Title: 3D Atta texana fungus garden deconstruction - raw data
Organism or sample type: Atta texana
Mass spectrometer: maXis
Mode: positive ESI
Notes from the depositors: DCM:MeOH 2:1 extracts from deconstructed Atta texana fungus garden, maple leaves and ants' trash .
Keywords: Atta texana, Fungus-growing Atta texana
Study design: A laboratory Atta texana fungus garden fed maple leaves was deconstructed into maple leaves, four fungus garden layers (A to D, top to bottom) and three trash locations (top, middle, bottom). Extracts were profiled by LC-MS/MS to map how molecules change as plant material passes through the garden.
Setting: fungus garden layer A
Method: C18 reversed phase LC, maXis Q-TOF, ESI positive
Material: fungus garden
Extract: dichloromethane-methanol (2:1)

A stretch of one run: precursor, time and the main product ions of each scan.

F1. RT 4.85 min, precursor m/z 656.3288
160.0603 [10]
161.0636 [3]
178.0712 [4]
270.1685 [30]
271.1723 [5]
288.1801 [100]
289.1837 [12]
290.1893 [2]
456.2224 [4]
656.3264 [24]

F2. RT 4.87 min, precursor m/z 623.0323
289.9414 [7]
290.9255 [5]
331.9526 [13]
333.9477 [5]
351.9585 [10]
353.9559 [5]
373.9626 [6]
393.9684 [22]
413.9756 [15]
415.9707 [15]
455.9862 [20]
457.9826 [6]
475.9930 [21]
477.9891 [41]
540.0054 [100]
541.0103 [10]
558.0153 [33]
623.0323 [91]

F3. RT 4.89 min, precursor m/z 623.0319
289.9410 [7]
290.9263 [5]
329.9584 [5]
331.9527 [12]
351.9591 [7]
353.9547 [5]
393.9695 [24]
413.9753 [15]
415.9718 [14]
455.9863 [23]
457.9829 [7]
475.9933 [22]
477.9890 [42]
478.9864 [5]
540.0055 [100]
541.0078 [12]
558.0156 [35]
623.0315 [96]

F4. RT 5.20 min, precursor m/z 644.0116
132.0961 [4]
147.1125 [4]
166.0478 [4]
267.1679 [4]
275.1652 [3]
305.1266 [4]
321.2048 [6]
329.1678 [8]
330.1775 [4]
333.2010 [61]
334.2051 [14]
335.2158 [100]
336.2232 [11]
337.2238 [4]
347.1873 [6]
383.1748 [3]
554.3647 [7]
644.0048 [5]

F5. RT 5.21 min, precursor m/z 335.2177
105.0689 [4]
107.0482 [3]
109.0996 [5]
110.0975 [3]
122.0918 [3]
133.0985 [4]
134.9995 [3]
135.0760 [4]
162.0581 [3]
177.0251 [3]
194.1052 [4]
231.0515 [3]
273.0376 [3]
313.1991 [4]
315.1425 [3]
333.2015 [10]
333.2520 [3]
335.2167 [100]

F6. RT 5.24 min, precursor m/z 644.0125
333.2013 [100]
334.2050 [18]
335.2155 [17]
336.2241 [3]

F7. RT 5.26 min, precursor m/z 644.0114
125.0567 [3]
161.0949 [3]
165.0931 [3]
171.1173 [2]
248.1404 [3]
259.1246 [3]
331.1929 [4]
333.2016 [100]
334.2064 [28]
335.2192 [46]
336.2209 [6]
337.2472 [3]
369.1911 [3]
491.1997 [2]
602.0226 [3]
641.3746 [2]
642.2437 [3]
644.0196 [3]

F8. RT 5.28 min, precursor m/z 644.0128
135.1101 [4]
137.0558 [4]
153.1267 [3]
185.0938 [3]
203.1750 [3]
223.1348 [6]
247.0835 [5]
263.1309 [3]
318.3133 [3]
319.1846 [5]
333.2028 [41]
334.2081 [13]
335.2157 [100]
336.2210 [21]
349.1969 [4]
422.8344 [3]
495.2695 [3]
644.0056 [4]

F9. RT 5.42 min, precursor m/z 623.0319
269.9356 [5]
289.9415 [8]
291.9391 [4]
331.9530 [12]
351.9600 [8]
393.9699 [22]
413.9745 [16]
415.9722 [13]
455.9862 [18]
457.9826 [6]
475.9926 [24]
477.9882 [35]
478.9876 [5]
540.0056 [98]
541.0096 [11]
558.0165 [33]
559.0165 [5]
623.0325 [100]

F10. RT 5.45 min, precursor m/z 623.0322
269.9362 [4]
287.9474 [4]
289.9420 [7]
331.9534 [11]
351.9591 [9]
353.9554 [6]
393.9693 [22]
413.9755 [14]
415.9703 [14]
455.9874 [18]
457.9822 [5]
475.9916 [21]
477.9883 [36]
478.9865 [4]
540.0059 [95]
541.0095 [11]
558.0163 [30]
623.0325 [100]

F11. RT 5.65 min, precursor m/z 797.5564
109.0983 [55]
113.0935 [58]
137.0930 [43]
155.1039 [32]
173.1176 [37]
185.1281 [24]
191.1777 [47]
199.1452 [59]
201.1637 [25]
203.1773 [40]
217.1574 [21]
245.1537 [48]
333.2040 [23]
407.3294 [100]
408.3315 [35]
425.3400 [50]
435.3221 [24]
453.3354 [28]

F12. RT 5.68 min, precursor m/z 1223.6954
113.0912 [30]
137.0929 [25]
155.1037 [37]
173.1148 [83]
191.1769 [40]
199.1478 [24]
245.1511 [21]
295.1009 [22]
309.2062 [34]
327.2162 [29]
389.3148 [39]
407.3293 [100]
408.3330 [32]
425.3430 [34]
435.3263 [48]
453.3366 [54]
454.3385 [31]
1222.0055 [29]

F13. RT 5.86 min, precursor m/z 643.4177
120.0773 [4]
133.1004 [4]
189.0872 [3]
205.1195 [6]
246.1590 [12]
247.1555 [4]
331.1877 [29]
332.1930 [8]
333.2001 [100]
334.2065 [12]
335.2169 [24]
336.2202 [7]
337.2338 [4]
495.2074 [4]
509.1753 [5]
551.2460 [3]
554.2133 [10]
641.2158 [5]

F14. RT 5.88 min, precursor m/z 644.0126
152.0830 [7]
153.0882 [8]
173.1286 [8]
187.1157 [12]
206.1250 [21]
207.0977 [100]
208.0997 [13]
235.1272 [8]
248.1279 [9]
287.1632 [39]
288.1610 [13]
315.1906 [9]
331.1974 [8]
333.2029 [97]
334.2116 [13]
335.2180 [34]
336.2216 [9]
353.1888 [7]

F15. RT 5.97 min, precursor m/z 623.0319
289.9419 [6]
290.9259 [4]
291.9375 [5]
331.9528 [10]
351.9585 [7]
393.9693 [23]
395.9675 [4]
413.9746 [14]
415.9717 [13]
455.9854 [17]
457.9790 [5]
475.9919 [19]
477.9880 [38]
478.9879 [4]
540.0044 [89]
541.0081 [11]
558.0152 [30]
623.0317 [100]

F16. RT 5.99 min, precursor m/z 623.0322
269.9350 [6]
289.9423 [7]
331.9522 [13]
351.9591 [9]
353.9540 [5]
393.9699 [24]
395.9657 [6]
413.9762 [14]
415.9719 [15]
455.9871 [19]
457.9832 [7]
475.9930 [27]
477.9897 [41]
478.9838 [5]
540.0060 [100]
541.0093 [11]
558.0161 [35]
623.0323 [99]

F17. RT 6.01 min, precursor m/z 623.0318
289.9416 [7]
291.9358 [5]
331.9503 [11]
351.9596 [9]
353.9544 [5]
393.9700 [22]
395.9638 [5]
413.9757 [14]
415.9710 [14]
455.9854 [18]
457.9823 [5]
475.9917 [23]
477.9886 [35]
478.9872 [5]
540.0051 [100]
541.0084 [13]
558.0153 [30]
623.0317 [86]

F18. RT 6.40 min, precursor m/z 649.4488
99.0435 [3]
109.0664 [4]
123.1127 [4]
135.1149 [5]
153.0688 [3]
169.0524 [3]
184.0698 [20]
185.0704 [3]
187.1047 [3]
191.1460 [3]
205.1188 [3]
211.1502 [3]
215.1413 [3]
231.1409 [3]
515.3658 [3]
647.3701 [3]
647.4434 [4]
649.4503 [100]

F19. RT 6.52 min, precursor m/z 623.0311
125.9881 [4]
289.9455 [5]
290.9250 [4]
331.9537 [10]
351.9575 [7]
353.9537 [4]
393.9692 [18]
413.9752 [12]
415.9706 [12]
455.9871 [14]
457.9834 [5]
475.9924 [19]
477.9878 [36]
478.9882 [4]
540.0049 [88]
541.0084 [10]
558.0171 [30]
623.0313 [100]

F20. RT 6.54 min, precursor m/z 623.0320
289.9423 [8]
291.9377 [5]
331.9531 [9]
351.9592 [8]
353.9565 [5]
373.9643 [4]
393.9693 [20]
413.9745 [12]
415.9699 [14]
455.9863 [20]
457.9841 [8]
475.9941 [24]
477.9890 [38]
478.9906 [6]
540.0057 [100]
541.0072 [13]
558.0152 [31]
623.0309 [93]

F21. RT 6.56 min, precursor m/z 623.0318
269.9346 [5]
287.9458 [5]
289.9414 [10]
331.9529 [10]
351.9585 [7]
353.9539 [4]
393.9698 [23]
395.9654 [5]
413.9752 [16]
415.9709 [14]
455.9872 [22]
457.9833 [5]
475.9934 [22]
477.9878 [40]
540.0057 [100]
541.0072 [11]
558.0172 [31]
623.0314 [93]

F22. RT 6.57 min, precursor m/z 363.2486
107.0685 [6]
109.0981 [5]
133.9665 [5]
135.1134 [6]
147.1121 [5]
151.1086 [6]
159.0401 [5]
170.1011 [5]
171.0095 [5]
179.0877 [5]
191.1797 [7]
201.1252 [6]
202.1374 [6]
223.1268 [13]
224.1316 [5]
307.2705 [10]
361.2497 [5]
363.2490 [100]

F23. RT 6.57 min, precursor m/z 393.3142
143.0825 [19]
157.1001 [46]
185.1307 [15]
195.1133 [27]
207.1172 [17]
208.1237 [19]
209.1280 [43]
221.1284 [15]
222.1379 [17]
223.1461 [33]
234.1385 [23]
235.1470 [51]
249.1614 [61]
250.1694 [100]
251.1772 [42]
252.1772 [15]
375.3016 [53]
376.3071 [15]

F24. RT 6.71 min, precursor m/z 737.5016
108.0449 [2]
153.1223 [3]
184.0704 [79]
185.0726 [6]
215.1341 [3]
225.0155 [2]
243.0931 [2]
261.1336 [2]
263.1247 [2]
313.2657 [3]
363.2544 [2]
599.5020 [4]
622.0415 [2]
640.4457 [2]
689.4622 [3]
735.4553 [3]
735.4743 [3]
737.5026 [100]

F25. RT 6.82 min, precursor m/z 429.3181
95.0831 [19]
133.1024 [17]
139.0723 [44]
140.0754 [23]
147.1144 [18]
159.1125 [28]
175.1113 [26]
187.1432 [38]
201.1608 [25]
213.1237 [25]
225.1278 [22]
227.1404 [34]
251.1770 [40]
267.1720 [17]
269.1886 [43]
393.3149 [24]
411.3254 [53]
429.3152 [100]

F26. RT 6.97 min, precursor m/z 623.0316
289.9415 [8]
291.9392 [6]
331.9529 [13]
333.9490 [6]
351.9576 [9]
353.9548 [6]
393.9681 [25]
413.9749 [16]
415.9710 [15]
455.9864 [22]
475.9918 [24]
477.9890 [41]
540.0054 [100]
541.0087 [11]
547.2307 [6]
558.0164 [31]
607.2545 [14]
623.0311 [98]

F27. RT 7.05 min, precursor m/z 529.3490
159.0767 [11]
191.1063 [9]
203.0997 [12]
217.1182 [24]
229.1180 [100]
230.1233 [17]
231.1325 [12]
261.1463 [15]
297.1794 [14]
311.1958 [22]
329.2081 [42]
343.2195 [12]
379.2280 [11]
395.2552 [12]
397.2379 [17]
479.3141 [15]
497.3194 [10]
529.3433 [11]

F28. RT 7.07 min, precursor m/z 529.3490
149.0908 [6]
189.0886 [6]
217.1158 [7]
229.1174 [100]
230.1241 [9]
245.1501 [5]
261.1452 [31]
311.2003 [18]
327.1922 [12]
329.2070 [10]
343.2252 [9]
345.2003 [6]
395.2542 [6]
447.2797 [6]
465.3006 [29]
466.2979 [11]
497.3194 [9]
529.3519 [12]

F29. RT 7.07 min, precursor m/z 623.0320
289.9415 [6]
291.9395 [5]
331.9522 [10]
351.9576 [9]
353.9588 [4]
373.9611 [4]
393.9688 [20]
395.9628 [4]
413.9766 [10]
415.9716 [13]
455.9881 [17]
457.9836 [5]
475.9945 [21]
477.9898 [35]
540.0055 [97]
541.0085 [12]
558.0172 [31]
623.0321 [100]

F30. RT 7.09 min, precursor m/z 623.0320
269.9355 [4]
287.9465 [5]
289.9421 [8]
331.9544 [10]
351.9572 [8]
353.9522 [5]
393.9688 [21]
413.9757 [15]
415.9711 [12]
455.9859 [18]
457.9803 [6]
475.9939 [20]
477.9899 [35]
478.9818 [5]
540.0057 [97]
541.0082 [12]
558.0152 [35]
623.0308 [100]

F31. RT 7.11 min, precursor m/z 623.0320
287.9470 [4]
289.9417 [7]
291.9357 [4]
331.9537 [12]
351.9583 [8]
353.9541 [4]
393.9694 [23]
413.9750 [15]
415.9724 [12]
455.9854 [17]
457.9826 [6]
475.9921 [21]
477.9880 [39]
478.9911 [4]
540.0054 [92]
541.0086 [12]
558.0158 [32]
623.0304 [100]

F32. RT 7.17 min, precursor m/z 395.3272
145.0977 [24]
157.0990 [46]
159.1150 [30]
171.1138 [24]
183.1162 [30]
185.1303 [23]
195.1149 [22]
197.1299 [46]
199.1445 [63]
211.1460 [100]
213.1628 [44]
223.1458 [27]
225.1608 [35]
251.1778 [56]
253.1911 [43]
293.2231 [28]
377.3208 [28]
395.3287 [29]

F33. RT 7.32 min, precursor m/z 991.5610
347.0963 [14]
363.0869 [10]
481.2919 [48]
482.2942 [16]
681.3489 [21]
740.3699 [11]
863.4801 [15]
864.4805 [27]
865.4623 [32]
866.4639 [16]
904.5247 [10]
905.4910 [51]
906.4974 [32]
945.5157 [66]
946.5223 [37]
973.5508 [36]
974.5558 [15]
991.5638 [100]

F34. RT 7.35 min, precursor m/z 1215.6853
313.2710 [2]
411.3546 [5]
607.2524 [25]
608.2567 [12]
609.2601 [3]
622.2778 [5]
623.2535 [4]
625.2651 [100]
626.2675 [39]
627.2639 [8]
628.2764 [2]
629.2337 [3]
692.4170 [2]

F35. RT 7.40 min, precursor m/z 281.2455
95.0831 [90]
97.0994 [36]
105.0678 [60]
107.0841 [72]
109.0990 [90]
119.0827 [96]
121.0988 [45]
123.0776 [21]
123.1144 [44]
133.0983 [100]
135.1137 [46]
137.0914 [17]
147.1148 [90]
149.1302 [25]
161.1298 [61]
175.1457 [35]
189.1623 [21]
245.2227 [44]

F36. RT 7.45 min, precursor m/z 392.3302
146.0941 [3]
157.0953 [3]
158.0923 [4]
159.1148 [4]
172.1105 [35]
173.1111 [3]
174.1224 [6]
186.1266 [3]
195.1132 [4]
212.1412 [4]
234.1345 [3]
249.1618 [6]
250.1669 [3]
251.1743 [3]
252.1712 [5]
267.1971 [3]
375.3027 [3]
392.3305 [100]

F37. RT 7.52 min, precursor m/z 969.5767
184.0723 [8]
195.0981 [6]
239.1827 [8]
245.0935 [6]
269.1688 [9]
313.2744 [7]
333.1956 [6]
451.3047 [8]
471.3466 [9]
483.3405 [6]
483.3779 [9]
509.3150 [6]
510.3300 [7]
591.2549 [7]
629.1976 [7]
659.3674 [8]
967.5536 [9]
969.5751 [100]

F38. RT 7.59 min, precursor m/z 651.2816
147.1223 [1]
459.2143 [1]
460.2253 [2]
473.2282 [1]
505.2274 [1]
533.2524 [4]
534.2635 [3]
547.2704 [1]
575.2631 [2]
591.2595 [13]
592.2624 [5]
593.2755 [28]
594.2776 [8]
595.2775 [1]
619.2490 [1]
623.2993 [1]
635.2982 [3]
651.2809 [100]

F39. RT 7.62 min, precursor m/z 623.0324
269.9351 [5]
289.9412 [7]
290.9265 [5]
331.9518 [12]
351.9572 [10]
353.9534 [7]
373.9632 [6]
393.9691 [26]
413.9754 [17]
415.9705 [18]
455.9877 [22]
457.9833 [6]
475.9930 [27]
477.9880 [43]
540.0059 [100]
541.0125 [11]
558.0151 [35]
623.0323 [98]

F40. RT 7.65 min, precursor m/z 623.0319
269.9353 [5]
289.9428 [6]
291.9387 [5]
329.9583 [5]
331.9519 [14]
351.9585 [8]
393.9694 [24]
413.9762 [15]
415.9717 [15]
455.9872 [21]
457.9808 [6]
475.9926 [24]
477.9893 [38]
540.0065 [100]
541.0081 [13]
558.0168 [32]
621.2753 [5]
623.0322 [93]

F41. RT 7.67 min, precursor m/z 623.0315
289.9433 [5]
311.9469 [4]
331.9518 [9]
351.9588 [7]
353.9549 [5]
393.9688 [17]
413.9750 [12]
415.9703 [13]
455.9868 [20]
457.9864 [7]
475.9925 [17]
477.9885 [41]
478.9848 [4]
540.0056 [92]
541.0097 [10]
558.0172 [28]
559.0171 [4]
623.0311 [100]

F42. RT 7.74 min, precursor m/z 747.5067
95.0822 [12]
107.0833 [21]
157.0847 [23]
175.0957 [32]
184.0714 [45]
195.0023 [23]
239.2364 [13]
259.2016 [16]
301.1242 [17]
313.2736 [21]
411.3598 [71]
412.3630 [24]
429.3695 [100]
430.3742 [35]
575.5031 [76]
576.5050 [11]
577.5173 [65]
578.5217 [31]

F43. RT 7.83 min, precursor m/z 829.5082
184.0706 [49]
313.2700 [42]
371.1641 [34]
519.2896 [100]
578.3012 [31]
591.3209 [48]
701.4211 [40]
702.4282 [58]
703.4271 [40]
741.4491 [30]
742.4564 [31]
743.4357 [81]
744.4375 [38]
783.4628 [92]
784.4658 [44]
811.4895 [39]
812.4982 [31]
829.5054 [95]

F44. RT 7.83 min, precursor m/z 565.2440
95.0850 [11]
105.0687 [9]
135.1156 [13]
171.1159 [9]
173.1300 [10]
175.1460 [10]
183.1174 [8]
282.2745 [10]
420.2317 [11]
492.2105 [13]
493.2578 [8]
503.2406 [53]
504.2379 [13]
521.2597 [40]
522.2573 [15]
523.3797 [12]
537.2498 [11]
565.2441 [100]

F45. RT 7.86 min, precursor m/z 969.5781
257.0607 [15]
313.2707 [14]
314.2708 [13]
363.0900 [17]
535.1630 [15]
543.3736 [16]
659.3648 [24]
731.3749 [22]
801.4589 [14]
842.5059 [13]
843.4701 [20]
883.5105 [36]
923.5410 [38]
924.5438 [23]
951.5750 [21]
952.5683 [18]
967.5560 [23]
969.5804 [100]

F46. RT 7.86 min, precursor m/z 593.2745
109.0992 [3]
147.1156 [3]
155.0096 [3]
251.2025 [2]
313.2730 [3]
314.2752 [3]
461.2298 [5]
495.4106 [2]
505.2320 [3]
506.2288 [2]
532.2345 [2]
533.2556 [29]
534.2576 [10]
553.3851 [2]
565.2678 [5]
590.4511 [2]
591.2556 [10]
593.2751 [100]

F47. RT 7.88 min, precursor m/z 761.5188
184.0709 [100]
185.0746 [6]
189.1102 [7]
315.1410 [3]
411.3615 [17]
412.3635 [5]
429.3716 [20]
430.3755 [6]
575.5041 [4]

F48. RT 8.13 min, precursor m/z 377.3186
107.0835 [6]
135.1142 [4]
142.0758 [6]
149.1304 [12]
155.0827 [5]
157.0989 [100]
158.1020 [11]
159.1146 [49]
160.1169 [7]
171.1153 [11]
183.1149 [5]
197.1297 [8]
211.1476 [4]
237.1609 [4]
251.1775 [6]
252.1850 [4]
253.1930 [7]
377.3186 [52]

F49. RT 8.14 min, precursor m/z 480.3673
95.0828 [8]
107.0829 [4]
109.0986 [4]
112.0747 [7]
120.0875 [4]
135.1156 [6]
137.1340 [4]
140.0677 [92]
141.0718 [4]
147.1125 [4]
163.1467 [4]
168.0637 [100]
169.0666 [7]
179.0770 [4]
187.1479 [4]
245.1463 [7]
313.2095 [5]
437.3396 [7]

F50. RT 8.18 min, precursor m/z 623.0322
289.9390 [8]
290.9241 [5]
331.9518 [13]
351.9592 [8]
353.9537 [5]
393.9691 [24]
395.9658 [5]
413.9739 [13]
415.9713 [13]
455.9872 [21]
457.9849 [8]
475.9918 [27]
477.9884 [37]
478.9890 [5]
540.0056 [100]
541.0060 [11]
558.0171 [33]
623.0319 [92]

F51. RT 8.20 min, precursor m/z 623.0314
289.9423 [6]
329.9570 [5]
331.9524 [12]
351.9595 [8]
373.9618 [5]
393.9695 [21]
395.9680 [6]
413.9770 [14]
415.9727 [13]
455.9884 [17]
457.9844 [7]
475.9934 [21]
477.9905 [40]
540.0063 [100]
541.0106 [12]
558.0170 [34]
559.0209 [5]
623.0325 [95]

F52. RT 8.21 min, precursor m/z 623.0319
289.9423 [7]
309.9529 [4]
331.9520 [15]
351.9575 [8]
373.9632 [5]
393.9694 [23]
395.9670 [6]
413.9766 [16]
415.9725 [16]
455.9869 [20]
457.9825 [8]
475.9921 [25]
477.9878 [41]
478.9916 [5]
540.0060 [99]
541.0077 [12]
558.0165 [36]
623.0311 [100]

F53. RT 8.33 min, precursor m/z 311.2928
95.0844 [100]
98.9802 [63]
100.0761 [38]
102.0893 [53]
109.1016 [45]
114.0911 [52]
115.0720 [49]
115.1069 [41]
133.1020 [43]
140.1356 [50]
143.0829 [41]
145.0997 [82]
166.8701 [38]
187.1461 [41]
213.1599 [52]
229.1914 [59]
254.1302 [46]
308.2945 [39]

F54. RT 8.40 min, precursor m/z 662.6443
111.1149 [5]
114.0882 [5]
135.1144 [10]
149.1290 [8]
156.1363 [8]
177.1622 [6]
212.1983 [5]
226.2147 [7]
303.3028 [18]
304.3088 [7]
321.3126 [41]
322.3164 [8]
338.3411 [100]
339.3430 [22]
573.2827 [6]
592.2645 [10]
601.3151 [14]
602.3190 [8]

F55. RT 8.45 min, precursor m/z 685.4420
168.0649 [5]
255.0743 [3]
269.0861 [3]
297.0891 [4]
315.0948 [25]
316.1010 [5]
329.1075 [2]
343.0898 [9]
344.0922 [4]
357.1024 [3]
375.1176 [100]
376.1200 [22]
393.1262 [2]

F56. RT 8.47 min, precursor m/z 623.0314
287.9453 [5]
289.9407 [6]
331.9507 [10]
351.9596 [9]
393.9694 [23]
413.9758 [12]
415.9725 [13]
455.9860 [20]
457.9828 [7]
475.9915 [25]
477.9877 [36]
540.0054 [96]
541.0065 [12]
558.0158 [32]
561.2845 [18]
562.2888 [7]
621.3067 [18]
623.0318 [100]

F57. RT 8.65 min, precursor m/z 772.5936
184.0711 [48]
195.0002 [22]
263.2347 [15]
264.2672 [24]
275.2339 [15]
280.2608 [48]
282.2768 [12]
290.2514 [10]
292.2615 [100]
293.2650 [22]
300.2885 [23]
310.2723 [24]
392.3499 [14]
410.3614 [9]
574.5190 [27]
575.5182 [11]
592.5258 [21]
593.5291 [10]

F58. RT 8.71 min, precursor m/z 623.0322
287.9481 [4]
289.9414 [6]
290.9261 [5]
331.9539 [11]
351.9591 [8]
373.9625 [6]
393.9709 [20]
413.9763 [13]
415.9733 [12]
455.9875 [18]
457.9839 [7]
475.9948 [22]
477.9895 [38]
478.9866 [5]
540.0058 [100]
541.0095 [12]
558.0168 [33]
623.0317 [94]

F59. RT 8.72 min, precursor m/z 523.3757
122.1016 [2]
159.1129 [2]
203.1424 [3]
437.3394 [3]
445.3482 [3]
479.3702 [2]
483.3435 [8]
484.3462 [3]
505.3656 [100]
506.3676 [35]
507.3712 [4]
521.3679 [3]
523.3768 [37]

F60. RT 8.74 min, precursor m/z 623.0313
287.9465 [5]
289.9426 [7]
331.9516 [12]
333.9488 [4]
351.9574 [7]
353.9542 [4]
393.9702 [18]
413.9764 [14]
415.9725 [12]
455.9871 [19]
457.9819 [5]
475.9932 [23]
477.9889 [41]
478.9839 [4]
540.0062 [99]
541.0091 [12]
558.0152 [31]
623.0331 [100]

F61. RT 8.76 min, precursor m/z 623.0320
269.9349 [4]
289.9407 [6]
331.9524 [10]
333.9476 [4]
351.9593 [7]
353.9533 [5]
393.9700 [19]
413.9763 [13]
415.9719 [11]
455.9868 [18]
457.9843 [6]
475.9937 [21]
477.9892 [38]
478.9901 [4]
540.0056 [100]
541.0078 [10]
558.0162 [32]
623.0323 [95]

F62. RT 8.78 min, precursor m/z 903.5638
503.2430 [13]
521.2532 [8]
537.2490 [20]
538.2552 [39]
539.2592 [12]
565.2441 [34]
566.2490 [14]
581.2744 [11]
606.2459 [6]
607.2527 [19]
608.2579 [7]
624.2564 [9]
625.2645 [100]
626.2680 [35]
627.2714 [8]
885.5533 [20]
886.5559 [12]
903.5624 [63]

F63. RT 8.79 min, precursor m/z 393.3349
109.0263 [26]
115.0363 [9]
127.0365 [100]
128.0400 [9]
141.0521 [10]
155.0690 [7]
169.0839 [14]
183.0990 [16]
197.1151 [13]
211.1307 [11]
225.1457 [7]
239.1609 [9]
253.1765 [6]
267.1951 [8]
281.2111 [4]
295.2281 [2]
337.2725 [2]
393.3297 [4]

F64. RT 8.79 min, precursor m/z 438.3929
109.0246 [12]
115.0377 [9]
127.0367 [100]
128.0413 [8]
169.0849 [22]
183.0990 [36]
197.1158 [19]
211.1313 [22]
225.1462 [21]
239.1624 [21]
253.1785 [25]
267.1942 [18]
281.2080 [19]
295.2295 [13]
323.2569 [8]
337.2722 [10]
393.3352 [36]
394.3412 [11]

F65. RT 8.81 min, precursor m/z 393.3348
109.0258 [21]
115.0376 [3]
123.0417 [4]
127.0364 [100]
128.0392 [6]
141.0531 [10]
145.0455 [3]
155.0683 [6]
169.0834 [10]
183.0996 [15]
197.1149 [13]
211.1325 [9]
225.1466 [9]
239.1610 [6]
253.1795 [6]
267.1939 [5]
281.2091 [5]
337.2731 [3]

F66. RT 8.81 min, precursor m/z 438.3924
109.0258 [8]
115.0355 [8]
127.0365 [100]
141.0490 [7]
155.0663 [9]
169.0826 [17]
183.0995 [33]
197.1159 [30]
211.1295 [22]
225.1505 [16]
239.1622 [24]
253.1756 [25]
267.1946 [15]
281.2101 [23]
295.2274 [9]
309.2433 [12]
337.2707 [15]
393.3343 [32]

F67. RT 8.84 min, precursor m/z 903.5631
503.2437 [13]
521.2543 [8]
537.2492 [20]
538.2558 [40]
539.2595 [13]
565.2442 [37]
566.2485 [15]
581.2751 [12]
606.2461 [5]
607.2548 [21]
608.2589 [8]
624.2585 [8]
625.2651 [100]
626.2682 [36]
627.2719 [7]
885.5535 [22]
886.5562 [12]
903.5630 [67]

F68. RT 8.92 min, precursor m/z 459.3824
135.0785 [6]
149.0936 [8]
151.0729 [9]
165.0888 [33]
166.0918 [6]
175.0742 [17]
175.1087 [7]
176.0813 [5]
177.0899 [21]
189.0883 [29]
190.0957 [5]
191.1047 [15]
203.1053 [100]
204.1091 [12]
205.1195 [12]
217.1212 [13]
231.1367 [9]
235.1283 [9]

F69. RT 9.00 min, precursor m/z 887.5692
531.2379 [12]
532.2414 [4]
548.2416 [3]
549.2474 [8]
550.2521 [3]
559.2330 [9]
560.2364 [3]
590.2530 [2]
591.2597 [100]
592.2629 [37]
593.2651 [7]
608.2620 [15]
609.2697 [49]
610.2730 [18]
611.2757 [4]
869.5586 [8]
870.5609 [5]
887.5693 [19]

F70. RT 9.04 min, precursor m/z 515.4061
126.0643 [3]
145.1094 [3]
147.0424 [10]
148.0722 [3]
167.0696 [3]
185.1034 [3]
193.1178 [100]
194.1209 [12]
198.1139 [2]
200.0073 [3]
211.1441 [3]
237.1103 [11]
248.0513 [3]
251.1606 [4]
296.1322 [3]
317.0894 [3]
337.1893 [3]
513.3577 [3]

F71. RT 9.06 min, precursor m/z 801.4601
184.0695 [2]
472.1485 [6]
473.1511 [2]
492.1773 [15]
519.2875 [5]
522.1803 [2]
533.2537 [50]
534.2613 [15]
535.2458 [3]
561.2526 [2]
592.2678 [45]
593.2735 [100]
594.2765 [41]
595.2829 [9]
799.5328 [15]
801.4584 [49]

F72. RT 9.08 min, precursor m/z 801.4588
109.0984 [15]
184.0712 [20]
191.1741 [8]
257.1340 [7]
432.1561 [14]
446.1657 [8]
460.1496 [10]
474.1753 [7]
492.1772 [100]
493.1804 [36]
522.1776 [13]
533.2475 [15]
534.2548 [8]
592.2697 [10]
593.2717 [23]
594.2734 [9]
799.5256 [26]
801.4512 [12]

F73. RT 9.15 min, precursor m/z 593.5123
95.0839 [11]
97.0984 [4]
109.0984 [7]
123.1148 [5]
137.1295 [5]
147.1145 [5]
161.1306 [4]
175.1457 [5]
239.2350 [8]
245.2256 [9]
257.2488 [4]
263.2348 [15]
313.2717 [100]
314.2758 [17]
337.2719 [57]
338.2744 [14]
575.5023 [18]
576.5059 [9]

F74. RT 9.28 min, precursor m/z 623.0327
269.9361 [6]
289.9408 [8]
291.9370 [7]
329.9574 [7]
331.9518 [11]
351.9592 [11]
393.9679 [20]
413.9752 [14]
415.9720 [15]
455.9862 [17]
457.9828 [10]
475.9936 [24]
477.9893 [39]
478.9883 [7]
540.0057 [98]
541.0087 [14]
558.0160 [32]
623.0318 [100]
